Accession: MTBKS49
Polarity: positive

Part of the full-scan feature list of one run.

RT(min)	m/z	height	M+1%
16.34	651.285	2.9e3	38
16.34	623.292	1.4e3	35
16.34	637.276	3.8e2	-
16.35	608.009	8.1e3	-
16.35	621.280	7.5e2	-
16.35	608.540	2.1e2	-
16.35	685.289	1.9e2	-
16.38	585.452	2.1e3	43
16.38	926.588	8.9e2	54
16.38	605.278	7.2e2	-
16.38	931.547	5.7e2	55
16.38	567.445	1.8e2	40
16.38	335.260	1.5e2	28
16.40	947.523	1.7e2	59
16.52	579.260	1.5e2	36
16.55	149.932	3.0e2	-
16.60	345.246	3.2e2	-
16.67	391.281	1.6e3	32
16.67	149.023	3.0e2	10
16.67	279.159	1.5e2	-
16.70	371.314	6.4e2	28
16.76	147.932	3.3e2	-
16.88	738.519	2.2e2	-
16.94	764.535	2.2e3	51
16.94	769.491	4.1e2	53
16.95	585.448	5.0e3	48
16.95	792.567	3.7e2	50
16.96	790.554	3.4e2	49
16.99	567.443	5.9e2	43
17.00	587.461	6.1e2	-
17.00	335.257	5.8e2	25
17.00	307.225	5.5e2	26
17.01	338.335	2.1e3	-
17.01	339.343	7.8e2	16
17.01	853.409	3.7e2	44
17.01	788.533	1.9e2	52
17.02	785.467	2.5e2	-
17.04	738.484	2.1e2	49
17.05	606.288	1.6e2	-
17.11	517.299	1.5e2	39
17.13	613.485	1.3e3	46
17.15	954.622	8.5e2	55
17.15	959.580	2.1e2	48
17.16	101.069	6.4e2	-
17.16	557.604	4.8e2	-
17.16	575.617	2.8e2	-
17.21	615.493	1.5e2	27
17.39	147.932	3.5e2	-
17.43	309.239	1.5e2	-
17.44	587.468	1.4e3	42
17.44	766.551	1.1e3	57
17.44	771.508	2.0e2	-
17.44	569.452	2.0e2	38
17.44	787.483	1.5e2	45
17.49	569.425	1.6e2	-
17.50	613.484	2.9e3	46
17.50	335.257	5.7e2	26
17.50	797.522	2.9e2	43
17.50	881.441	2.6e2	54
17.50	595.475	2.2e2	-
17.50	820.598	1.9e2	42
17.50	813.500	1.7e2	58
17.50	818.586	1.5e2	45
17.50	792.567	1.4e3	48
17.51	766.518	2.2e2	52
17.56	149.932	3.4e2	-
17.59	102.127	4.4e2	11
17.59	954.624	2.8e2	-
17.72	429.375	1.8e2	-
17.80	754.546	8.4e2	-
17.80	893.488	7.4e2	-
17.81	959.571	6.7e3	57
17.81	975.547	2.6e3	57
17.81	780.556	1.6e3	48
17.81	732.564	8.7e2	47
17.81	101.966	8.4e2	-
17.81	756.556	7.6e2	-
17.81	613.482	6.9e2	43
17.81	758.569	6.7e2	-
17.81	142.992	5.3e2	-
17.81	955.604	4.6e2	-
17.81	114.959	4.5e2	-
17.81	750.512	4.4e2	-
17.81	570.511	3.6e2	-
17.81	965.537	3.1e2	85
17.81	834.494	2.8e2	-
17.81	951.529	2.7e2	-
17.81	103.962	2.6e2	-
17.81	302.897	2.6e2	-
17.81	897.432	2.6e2	-
17.81	799.404	1.9e2	-
17.81	778.547	1.5e2	-
17.82	497.248	1.1e3	60
17.82	145.954	9.7e2	-
17.82	291.887	8.1e2	-
17.82	111.018	8.0e2	-
17.82	250.861	7.8e2	-
17.82	498.249	7.5e2	63
17.82	139.987	6.9e2	-
17.82	252.857	6.1e2	-
